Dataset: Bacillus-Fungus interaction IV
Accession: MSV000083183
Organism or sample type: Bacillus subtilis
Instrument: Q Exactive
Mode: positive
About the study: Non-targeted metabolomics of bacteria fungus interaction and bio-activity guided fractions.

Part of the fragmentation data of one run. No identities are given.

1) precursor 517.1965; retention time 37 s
low abundance | 226.069, 208.059
less abundant | 242.100
abundant | 298.090

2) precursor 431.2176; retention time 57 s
low abundance | 245.113, 332.157, 175.120, 189.088, 217.118, 274.188, 126.055, 169.134, 144.066
abundant | 215.139

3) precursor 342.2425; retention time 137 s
low abundance | 183.149, 342.246, 211.144, 116.071, 166.098
less abundant | 86.097
abundant | 229.155

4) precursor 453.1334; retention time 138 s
low abundance | 365.117, 264.055, 411.124, 202.054, 100.991, 136.062
less abundant | 453.134, 238.075, 282.065
abundant | 220.065

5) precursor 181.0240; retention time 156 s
low abundance | 129.979, 116.972, 97.992, 157.973, 139.963, 123.043
less abundant | 111.968, 123.080
abundant | 140.068, 181.024

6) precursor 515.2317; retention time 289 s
low abundance | 423.187, 124.938, 216.985, 100.112, 207.009
less abundant | 101.071
abundant | 198.974, 515.236

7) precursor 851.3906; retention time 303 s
low abundance | 299.258, 300.262, 303.120, 301.264, 95.085, 822.565
abundant | 437.194

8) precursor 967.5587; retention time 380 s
low abundance | 405.135, 85.029, 657.344, 491.855, 770.873, 291.264, 804.241, 493.855
less abundant | 645.346
abundant | 899.569

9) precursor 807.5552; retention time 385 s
low abundance | 90.056, 565.331, 223.070, 233.059, 144.011, 114.038
less abundant | 255.041, 295.073, 537.296
abundant | 807.552

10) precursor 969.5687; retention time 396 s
low abundance | 659.357, 405.136, 421.132, 419.219, 491.516, 566.839, 434.089, 548.061
less abundant | 645.351
abundant | 901.587

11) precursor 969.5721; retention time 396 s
low abundance | 659.357, 405.137, 350.358, 779.473, 91.099, 184.871, 127.126, 85.029
less abundant | 645.347
abundant | 901.588

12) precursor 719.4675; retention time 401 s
low abundance | 195.003, 582.621, 626.235, 562.077, 197.008, 696.676, 175.916
less abundant | 505.402
abundant | 719.465

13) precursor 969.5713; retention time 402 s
low abundance | 659.360, 85.029, 419.215, 421.127, 405.137, 807.345, 109.029, 97.029
less abundant | 645.346
abundant | 901.586

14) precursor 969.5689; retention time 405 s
low abundance | 419.217, 659.360, 405.137, 85.029, 299.258, 97.028, 83.085, 120.966
less abundant | 645.345
abundant | 901.587

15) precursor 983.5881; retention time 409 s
low abundance | 673.377, 915.420, 421.130, 411.808, 716.703, 127.039, 246.085, 319.178
less abundant | 645.345
abundant | 915.601

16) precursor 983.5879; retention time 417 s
low abundance | 673.376, 405.137, 85.028, 441.131, 694.589, 777.251, 97.028, 87.015
less abundant | 645.346
abundant | 915.601

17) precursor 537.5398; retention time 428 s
low abundance | 537.547
less abundant | 281.295, 299.306
abundant | 282.279

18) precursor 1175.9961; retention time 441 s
low abundance | 309.240, 299.258, 591.499
abundant | 607.491

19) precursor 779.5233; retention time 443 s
low abundance | 256.960, 523.283, 281.058, 219.045, 179.043, 209.053, 114.037, 184.004
less abundant | 241.025
abundant | 779.523

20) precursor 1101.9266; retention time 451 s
low abundance | 551.505, 299.257, 400.070
less abundant | 549.446
abundant | 575.465

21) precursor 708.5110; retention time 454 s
low abundance | 553.337, 496.269
less abundant | 551.328, 439.204, 663.456, 383.141, 609.400, 497.272
abundant | 495.266, 607.391

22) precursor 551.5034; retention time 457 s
low abundance | 123.116, 85.101, 111.117, 97.009
less abundant | 95.086, 81.070, 109.102, 97.101, 83.086
abundant | 551.507

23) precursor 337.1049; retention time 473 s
low abundance | 290.878, 272.867, 232.871, 308.809
abundant | 337.105
